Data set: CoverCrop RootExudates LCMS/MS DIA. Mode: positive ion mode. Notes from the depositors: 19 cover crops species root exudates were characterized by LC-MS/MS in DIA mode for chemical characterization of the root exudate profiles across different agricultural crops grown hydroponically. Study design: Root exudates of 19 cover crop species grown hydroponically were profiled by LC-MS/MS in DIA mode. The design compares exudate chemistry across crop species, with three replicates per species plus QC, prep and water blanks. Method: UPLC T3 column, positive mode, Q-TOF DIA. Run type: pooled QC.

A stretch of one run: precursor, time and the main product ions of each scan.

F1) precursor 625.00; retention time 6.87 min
>70%: 511.1571, 274.2743. 30-70%: 453.1149, 265.1076, 207.0654, 149.0235. 10-30%: 512.1609, 475.0972, 454.1181, 413.1227, 355.0814, 297.0394, 275.2777, 189.0546. <10%: 513.1631, 469.0810, 279.0934, 266.1112, 256.2642, 229.0479, 208.0686, 204.9817, 201.0467, 150.0267, 121.0283, 84.9596.

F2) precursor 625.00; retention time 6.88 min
>70%: 511.1572, 453.1150. 30-70%: 274.2744, 265.1075, 207.0655, 149.0236. 10-30%: 512.1613, 475.0967, 469.0809, 454.1183, 413.1232, 355.0808, 297.0395, 275.2776, 189.0547. <10%: 356.0849, 298.0432, 279.0936, 266.1102, 256.2634, 229.0477, 208.0686, 204.9810, 201.0461, 150.0271, 121.0284, 84.9595.

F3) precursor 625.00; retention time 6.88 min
>70%: 453.1154. 30-70%: 511.1574, 297.0398, 274.2746, 207.0656, 149.0237. 10-30%: 512.1614, 475.0977, 469.0812, 454.1187, 413.1232, 355.0810, 265.1075, 189.0552. <10%: 476.1015, 455.1200, 414.1276, 356.0848, 298.0436, 279.0945, 275.2783, 256.2637, 229.0479, 208.0686, 204.9811, 201.0465, 150.0267, 121.0286, 84.9601.

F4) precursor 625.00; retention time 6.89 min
>70%: 453.1152. 30-70%: 207.0656, 149.0235. 10-30%: 511.1571, 475.0974, 469.0810, 454.1189, 413.1232, 355.0812, 297.0393, 274.2745, 265.1075, 189.0546. <10%: 512.1605, 476.1003, 455.1177, 356.0853, 298.0428, 289.1889, 279.0938, 229.0475, 208.0688, 204.9811, 201.0468, 150.0274, 121.0285, 84.9595.

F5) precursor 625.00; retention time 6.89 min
>70%: 453.1152. 30-70%: 207.0655, 149.0236. 10-30%: 511.1572, 475.0977, 469.0818, 454.1184, 413.1236, 355.0813, 297.0395, 289.1891, 274.2743, 265.1074, 189.0550. <10%: 512.1613, 455.1185, 356.0847, 298.0431, 279.0930, 229.0472, 208.0689, 204.9812, 150.0271, 121.0287, 84.9600.

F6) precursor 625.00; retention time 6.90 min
>70%: 453.1155. 30-70%: 207.0657, 149.0235. 10-30%: 511.1576, 475.0978, 469.0810, 454.1182, 413.1230, 355.0813, 297.0396, 289.1887, 265.1074, 189.0547. <10%: 512.1616, 356.0854, 327.1411, 298.0442, 279.0934, 274.2744, 229.0465, 208.0685, 204.9806, 201.0470, 150.0271, 121.0281, 84.9601.

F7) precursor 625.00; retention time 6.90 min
>70%: 453.1158. 30-70%: 511.1579, 207.0657, 149.0237. 10-30%: 475.0982, 469.0813, 454.1189, 413.1238, 355.0814, 297.0396, 289.1890, 265.1074, 189.0552. <10%: 512.1608, 476.1017, 455.1194, 414.1278, 356.0851, 327.1423, 298.0431, 290.1930, 279.0938, 274.2747, 230.2489, 229.0479, 208.0684, 204.9808, 201.0466, 150.0271, 121.0286, 84.9600.

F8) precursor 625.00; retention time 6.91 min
>70%: 453.1151. 30-70%: 511.1577, 289.1883, 207.0655, 149.0235. 10-30%: 512.1607, 475.0980, 469.0810, 454.1182, 413.1230, 355.0811, 327.1415, 297.0397, 279.0940, 265.1076, 201.0463, 189.0547, 84.9599. <10%: 476.1002, 455.1158, 425.1570, 414.1280, 371.2913, 356.0860, 335.2201, 290.1922, 274.2744, 229.0476, 208.0685, 204.9811, 150.0266, 121.0287.

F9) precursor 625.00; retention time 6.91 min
>70%: 511.1575, 453.1158. 30-70%: 327.1420, 289.1889, 265.1072, 207.0653, 149.0237. 10-30%: 512.1612, 475.0975, 469.0826, 454.1186, 413.1234, 355.0811, 297.0397, 279.0940, 201.0465, 189.0550, 84.9603. <10%: 527.1318, 513.1635, 476.1013, 425.1574, 371.2905, 353.2303, 335.2193, 305.1001, 290.1915, 274.2737, 266.1126, 247.0585, 229.0473, 208.0687, 204.9814, 150.0265, 121.0291, 91.0548.

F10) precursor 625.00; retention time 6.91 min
>70%: 511.1575, 453.1157. 30-70%: 327.1420, 289.1890, 207.0654, 149.0237. 10-30%: 512.1617, 475.0968, 454.1189, 413.1235, 355.0811, 297.0392, 279.0940, 265.1075, 201.0465, 189.0548, 84.9600. <10%: 527.1320, 513.1623, 469.0813, 425.1576, 371.2911, 353.2308, 349.1232, 335.2206, 328.1458, 305.0999, 290.1936, 274.2737, 266.1119, 247.0587, 229.0480, 208.0686, 204.9812, 150.0276, 121.0288.

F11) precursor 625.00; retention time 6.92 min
>70%: 511.1579, 453.1158, 327.1422, 149.0238. 30-70%: 289.1891, 207.0657. 10-30%: 512.1614, 475.0977, 454.1194, 413.1245, 355.0815, 349.1239, 328.1456, 297.0398, 279.0938, 265.1075, 201.0466, 189.0545, 84.9603. <10%: 476.1034, 469.0814, 455.1217, 425.1583, 371.2899, 353.2294, 349.1961, 335.2199, 305.1013, 290.1925, 274.2729, 229.0480, 208.0699, 204.9816, 150.0277, 129.0195, 121.0287.

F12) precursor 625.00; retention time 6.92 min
>70%: 453.1158, 327.1418. 30-70%: 511.1580, 207.0655, 149.0236. 10-30%: 512.1616, 475.0974, 454.1187, 413.1236, 355.0816, 349.1240, 328.1454, 297.0396, 289.1893, 279.0937, 265.1077, 201.0467, 189.0547, 84.9599. <10%: 476.1024, 469.0811, 455.1227, 335.2209, 229.0478, 208.0694, 204.9808, 150.0275, 121.0282.

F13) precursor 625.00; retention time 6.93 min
>70%: 453.1158. 30-70%: 327.1420, 207.0656, 149.0238. 10-30%: 511.1583, 475.0984, 454.1192, 413.1237, 355.0819, 349.1239, 297.0396, 279.0944, 265.1076, 201.0474, 189.0544, 121.0289, 84.9600. <10%: 512.1618, 476.1019, 469.0821, 356.0841, 339.1581, 328.1454, 289.1885, 240.2330, 229.0477, 208.0695, 204.9823, 150.0266.

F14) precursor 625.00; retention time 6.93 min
>70%: 453.1156. 30-70%: 327.1421, 207.0655, 149.0237. 10-30%: 511.1580, 475.0978, 454.1190, 413.1237, 355.0819, 349.1235, 297.0399, 279.0946, 265.1076, 201.0462, 189.0548, 84.9600. <10%: 476.1007, 469.0822, 411.0414, 396.2906, 339.1585, 328.1449, 289.1884, 240.2326, 229.0474, 208.0695, 204.9812, 150.0283, 121.0287.

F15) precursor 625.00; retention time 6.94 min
>70%: 453.1159. 30-70%: 327.1420, 207.0658, 149.0238. 10-30%: 475.0982, 454.1189, 413.1242, 396.2897, 355.0811, 349.1241, 297.0399, 279.0939, 265.1074, 201.0471, 189.0548, 121.0285, 84.9600. <10%: 511.1583, 476.1025, 469.0825, 455.1202, 411.0409, 356.0854, 339.1566, 335.2191, 328.1461, 274.2754, 240.2323, 229.0476, 208.0690, 204.9820, 150.0274.

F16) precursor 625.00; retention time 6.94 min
>70%: 453.1156. 30-70%: 327.1419, 207.0654, 149.0236. 10-30%: 475.0975, 454.1188, 413.1234, 396.2899, 355.0814, 339.1577, 297.0401, 279.0939, 265.1078, 201.0465, 189.0548, 84.9599. <10%: 511.1599, 476.1017, 469.0816, 397.2940, 395.0719, 356.0857, 349.1985, 349.1246, 335.2207, 333.2048, 328.1461, 301.0760, 274.2742, 240.2330, 229.0471, 204.9812, 150.0276, 121.0288, 100.0761, 97.9692.

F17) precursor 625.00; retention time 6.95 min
>70%: 453.1155, 149.0237. 30-70%: 396.2893, 327.1420, 207.0659. 10-30%: 475.0973, 469.0821, 454.1192, 413.1239, 355.0817, 339.1577, 335.2195, 297.0396, 279.0934, 265.1079, 201.0464, 189.0543, 121.0282, 84.9601. <10%: 551.2113, 397.2948, 349.1975, 349.1240, 333.2040, 329.1378, 305.1716, 290.2702, 242.2474, 229.0472, 208.0690, 204.9806, 150.0274, 100.0760, 98.9621, 97.9695, 91.0552.

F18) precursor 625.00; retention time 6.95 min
>70%: 453.1159, 149.0236. 30-70%: 396.2903, 207.0655, 84.9598. 10-30%: 475.0985, 469.0818, 454.1197, 413.1238, 355.0816, 339.1558, 335.2212, 327.1411, 297.0405, 279.0937, 265.1081, 201.0466, 189.0549, 121.0288. <10%: 551.2114, 411.0399, 397.2931, 349.1977, 333.2039, 305.1714, 301.0754, 290.2680, 274.2749, 242.2489, 229.0486, 204.9802, 150.0268, 100.0763, 98.9623, 97.9691, 91.0546.

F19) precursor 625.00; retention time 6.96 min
>70%: 453.1158, 149.0235. 30-70%: 396.2898, 279.0936, 207.0660, 84.9597. 10-30%: 475.0980, 469.0813, 454.1185, 413.1228, 355.0819, 335.2185, 297.0399, 265.1078, 201.0467, 189.0551, 121.0287. <10%: 551.2109, 425.1575, 411.0406, 397.2934, 356.0861, 349.2003, 339.1584, 333.2061, 327.1425, 305.1711, 301.0752, 274.2734, 229.0470, 204.9798, 150.0268, 100.0760, 98.9620, 97.9696, 91.0543.

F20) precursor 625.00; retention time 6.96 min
>70%: 453.1161, 149.0237. 30-70%: 279.0939, 207.0659, 84.9600. 10-30%: 475.0980, 469.0818, 454.1195, 425.1587, 413.1235, 396.2901, 355.0811, 335.2194, 301.0749, 297.0395, 265.1077, 225.1971, 201.0465, 189.0560, 121.0289. <10%: 551.2086, 349.1971, 333.2040, 305.1720, 284.2387, 280.0973, 274.2738, 272.2381, 229.0495, 204.9811, 150.0271, 100.1121, 100.0760, 98.9620, 97.9696, 91.0541.

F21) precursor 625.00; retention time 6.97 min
>70%: 453.1153, 149.0236. 30-70%: 279.0938, 225.1959, 207.0656, 201.0469, 84.9599. 10-30%: 475.0985, 469.0845, 454.1185, 425.1578, 413.1241, 396.2900, 355.0807, 335.2205, 333.2052, 301.0751, 297.0398, 265.1071, 189.0544, 143.1175, 121.0291, 100.1117. <10%: 551.2117, 441.3743, 423.3634, 365.1715, 349.1984, 284.2377, 280.0974, 274.2728, 204.9825, 100.0758, 98.9623, 97.9691, 84.0819.

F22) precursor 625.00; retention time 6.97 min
>70%: 453.1150, 225.1964, 149.0238, 84.9600. 30-70%: 425.1578, 279.0943, 207.0656, 201.0469, 143.1177, 100.1124. 10-30%: 551.2115, 475.0980, 469.0837, 466.2467, 454.1177, 441.3721, 423.3633, 413.1243, 396.2903, 355.0814, 353.0725, 349.1963, 335.2204, 333.2034, 305.1716, 301.0754, 297.0392, 265.1080, 247.1783, 189.0546, 121.0287, 100.0757, 98.9620, 97.9698, 91.0545, 84.0810.

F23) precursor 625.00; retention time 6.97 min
>70%: 225.1971. 30-70%: 453.1161, 425.1586, 279.0942, 207.0657, 201.0472, 149.0239, 100.1128, 84.9603. 10-30%: 551.2119, 475.0984, 466.2466, 441.3725, 423.3629, 355.0804, 353.0705, 351.2154, 349.1953, 339.1567, 335.2188, 333.2052, 305.1704, 301.0768, 297.0405, 274.2737, 265.1089, 247.1790, 226.1994, 143.1181, 100.0766, 98.9619, 97.9695, 91.0543, 84.0806, 83.0864. <10%: 506.2287.

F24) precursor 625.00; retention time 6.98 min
>70%: 225.1965. 30-70%: 279.0944, 201.0472, 143.1182, 100.1126, 84.9601. 10-30%: 551.2110, 466.2451, 453.1162, 441.3732, 425.1569, 423.3628, 349.1976, 339.1561, 335.2207, 333.2038, 301.0755, 265.1093, 247.1783, 226.2002, 207.0658, 149.0242, 97.9691, 91.0551, 84.0820, 83.0862. <10%: 469.1468, 353.0739, 347.1824, 305.1701, 284.2371, 280.0985, 272.2387, 268.2079, 100.0759, 98.9615.

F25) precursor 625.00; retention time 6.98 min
>70%: 225.1968. 30-70%: 279.0943, 201.0472, 143.1181, 100.1122, 84.9599. 10-30%: 551.2106, 469.1491, 425.1587, 349.1989, 339.1566, 335.2192, 333.2037, 305.1740, 301.0761, 247.1789, 226.1987, 207.0653, 149.0235, 97.9696, 91.0548, 84.0817, 83.0857. <10%: 466.2447, 453.1165, 441.3727, 423.3627, 284.2391, 280.0978, 274.2741, 272.2392, 268.2068, 265.1068, 222.1273, 100.0760, 98.9616.

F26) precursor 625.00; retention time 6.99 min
>70%: 225.1968. 30-70%: 279.0941, 201.0464, 143.1184, 100.1122, 84.9600. 10-30%: 551.2099, 469.1483, 466.2454, 349.1986, 339.1563, 335.2198, 333.2057, 305.1700, 301.0761, 284.2386, 274.2729, 265.1082, 226.1993, 207.0657, 149.0244, 100.0762, 98.9622, 97.9689, 91.0547, 84.0804, 83.0858. <10%: 425.1581, 423.3649, 347.1823, 299.1765, 280.0960, 268.2076, 247.1760, 229.1429, 105.0700.

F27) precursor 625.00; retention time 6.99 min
>70%: 225.1967, 84.9599. 30-70%: 335.2190, 279.0946, 201.0463, 100.1118. 10-30%: 551.2084, 497.1416, 469.1467, 382.1994, 373.1989, 351.2130, 349.1979, 339.1568, 333.2041, 305.1718, 301.0754, 299.1698, 284.2380, 280.0971, 274.2742, 272.2385, 263.1638, 247.1767, 229.1427, 226.1997, 207.0659, 149.0243, 143.1179, 100.0764, 98.9617, 97.9692, 91.0536, 83.0858. <10%: 268.2061, 140.0682.

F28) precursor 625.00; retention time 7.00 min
>70%: 279.0943, 201.0469, 84.9599. 30-70%: 382.1997, 335.2202, 225.1965. 10-30%: 623.3973, 579.3687, 551.2083, 497.1408, 469.1480, 413.1260, 383.2041, 351.2148, 349.1993, 339.1597, 333.2040, 305.1736, 301.0770, 284.2379, 274.2737, 265.1065, 263.1619, 254.2485, 229.1413, 207.0656, 198.2222, 149.0233, 143.1180, 140.0691, 124.0862, 100.1127, 100.0760, 98.9624, 97.9695, 91.0541.

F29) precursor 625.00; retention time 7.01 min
>70%: 382.1992, 279.0937, 201.0473, 84.9599. 30-70%: 335.2197. 10-30%: 579.3700, 551.2105, 497.1445, 413.1247, 383.2028, 351.2156, 349.2010, 347.1834, 333.2038, 305.1731, 301.0765, 284.2380, 280.0960, 272.2395, 268.2079, 265.1059, 263.1626, 254.2482, 229.1425, 225.1967, 207.0665, 198.2219, 149.0236, 124.0864, 119.0864, 105.0699, 100.1120, 100.0757, 98.9618, 97.9694, 91.0551.

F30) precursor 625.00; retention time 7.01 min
>70%: 382.2002, 279.0944, 84.9601. 30-70%: 335.2189, 254.2493, 201.0468. 10-30%: 579.3708, 551.2090, 497.1422, 471.2005, 425.1601, 413.1229, 383.2040, 349.1975, 337.2345, 333.2043, 317.2122, 305.1702, 301.0774, 284.2384, 280.0964, 274.2725, 265.1088, 263.1623, 229.1408, 225.1979, 207.0667, 198.2214, 149.0238, 124.0889, 119.0856, 105.0706, 100.0758, 98.9626, 97.9691, 91.0549.

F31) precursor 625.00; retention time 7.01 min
>70%: 279.0938, 201.0469, 84.9601. 30-70%: 382.2002, 335.2191, 301.0770, 254.2491. 10-30%: 579.3694, 551.2115, 497.1424, 471.2010, 425.1600, 383.2042, 351.2148, 349.1984, 337.2323, 333.2027, 317.2121, 307.1876, 305.1790, 284.2373, 282.2212, 280.0985, 274.2701, 265.1080, 263.1620, 229.1420, 207.0654, 149.0228, 140.0686, 124.0870, 105.0702, 100.0767, 98.9626, 97.9693, 91.0546.

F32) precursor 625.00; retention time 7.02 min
>70%: 279.0944, 201.0469, 84.9600. 30-70%: 382.1994, 335.2209, 207.0659. 10-30%: 579.3702, 551.2094, 471.1984, 425.1571, 413.1226, 383.2034, 351.2159, 349.1978, 337.2332, 333.2034, 317.2126, 305.1725, 301.0753, 286.2540, 284.2384, 280.0985, 277.1791, 274.2716, 265.1094, 263.1610, 254.2486, 229.1417, 149.0244, 140.0680, 107.0862, 105.0693, 100.0762, 98.9629, 97.9693, 91.0554.

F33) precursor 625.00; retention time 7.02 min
>70%: 279.0942, 201.0468, 84.9599. 30-70%: 335.2203. 10-30%: 551.2091, 488.2569, 471.1986, 425.1584, 382.1992, 353.2307, 351.2163, 349.1993, 333.2035, 330.2642, 317.2097, 305.1751, 301.0750, 286.2527, 284.2376, 280.0984, 274.2758, 272.2395, 270.2426, 265.1087, 263.1624, 254.2501, 207.0662, 149.0249, 140.0695, 124.0878, 116.0709, 105.0708, 100.0768, 98.9624, 97.9685, 91.0543.

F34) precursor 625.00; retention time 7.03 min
>70%: 279.0938, 270.2429, 201.0469, 84.9600. 30-70%: 335.2194, 330.2635, 116.0710. 10-30%: 551.2098, 488.2581, 471.1998, 382.1976, 351.2137, 349.1994, 337.2365, 333.2040, 317.2113, 307.1888, 305.1811, 301.0762, 286.2541, 284.2379, 280.0976, 277.1760, 271.2444, 265.1083, 263.1621, 254.2500, 229.1422, 207.0676, 149.0239, 140.0689, 121.1009, 100.0765, 98.9617, 97.9688, 91.0540.

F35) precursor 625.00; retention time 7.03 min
>70%: 270.2435. 30-70%: 330.2646, 279.0941, 201.0475, 116.0706, 84.9601. 10-30%: 551.2125, 491.2428, 488.2588, 349.1982, 335.2191, 333.2047, 317.2130, 301.0762, 271.2463, 265.1098, 263.1632, 207.0656, 149.0242, 100.0766, 98.9621, 97.9699, 91.0540. <10%: 488.7618, 471.1981, 351.2140, 347.1816, 331.2669, 309.1296, 305.1671, 284.2384, 280.0972, 229.1440, 119.0861, 105.0701, 95.0872.

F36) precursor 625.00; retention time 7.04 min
>70%: 270.2433. 30-70%: 330.2640, 279.0938, 201.0466, 116.0708, 84.9600. 10-30%: 488.2580, 335.2186, 333.2047, 301.0769, 271.2470, 207.0661, 100.0763, 97.9684. <10%: 551.2120, 491.2591, 491.2350, 488.7600, 353.2303, 351.2134, 349.2008, 337.2353, 331.2686, 317.2110, 305.1818, 286.2531, 280.0972, 277.1801, 265.1086, 263.1611, 149.0245, 124.0875, 119.0855, 117.0708, 98.9625, 91.0542.

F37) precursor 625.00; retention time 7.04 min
>70%: 270.2428. 30-70%: 330.2645, 279.0944, 201.0463, 116.0706, 84.9602. 10-30%: 491.2396, 488.2579, 335.2197, 333.2052, 301.0761, 271.2462, 207.0656. <10%: 551.2108, 488.7590, 413.1229, 353.2325, 353.1730, 351.2116, 349.1961, 337.2352, 331.2691, 309.1296, 284.2374, 280.0964, 272.2402, 265.1071, 263.1628, 149.0231, 124.0878, 117.0719, 105.0707, 100.0762, 98.9628, 97.9687, 91.0545.

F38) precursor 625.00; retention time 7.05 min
>70%: 270.2429. 30-70%: 330.2651, 279.0944, 201.0468, 116.0706, 84.9600. 10-30%: 491.2404, 353.1727, 335.2197, 333.2044, 301.0764, 271.2472, 207.0656, 149.0243, 100.0759, 98.9627, 97.9690. <10%: 551.2120, 525.1747, 488.2580, 429.1878, 413.1232, 353.2298, 351.2122, 349.1991, 339.1548, 331.2690, 309.1313, 305.1733, 280.0978, 266.1919, 265.1096, 263.1620, 229.1412, 124.0865, 91.0540.

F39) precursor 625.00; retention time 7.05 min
>70%: 353.1728, 270.2428, 84.9600. 30-70%: 330.2646, 279.0945, 201.0468, 116.0707. 10-30%: 525.1727, 491.2361, 429.1893, 354.1753, 353.2301, 349.1982, 339.1569, 335.2201, 333.2037, 309.1324, 301.0759, 271.2473, 265.1096, 263.1642, 240.2334, 207.0654, 149.0235, 100.0761, 98.9623, 97.9689, 91.0547. <10%: 551.2105, 488.2592, 413.1230, 387.1036, 357.2040, 284.2372, 280.0968, 277.1774.

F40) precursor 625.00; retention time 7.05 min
>70%: 353.1728, 240.2327. 30-70%: 279.0955, 270.2425, 201.0473, 84.9602. 10-30%: 525.1751, 491.2368, 445.2705, 429.1889, 387.1034, 354.1763, 339.1557, 335.2192, 333.2047, 330.2638, 301.0779, 265.1080, 241.2368, 207.0649, 149.0235, 116.0706, 97.9687. <10%: 495.1264, 357.2051, 351.2149, 349.1979, 301.1820, 284.2368, 263.1626, 239.0952, 229.1420, 151.0353, 100.0763, 98.9617, 91.0551.
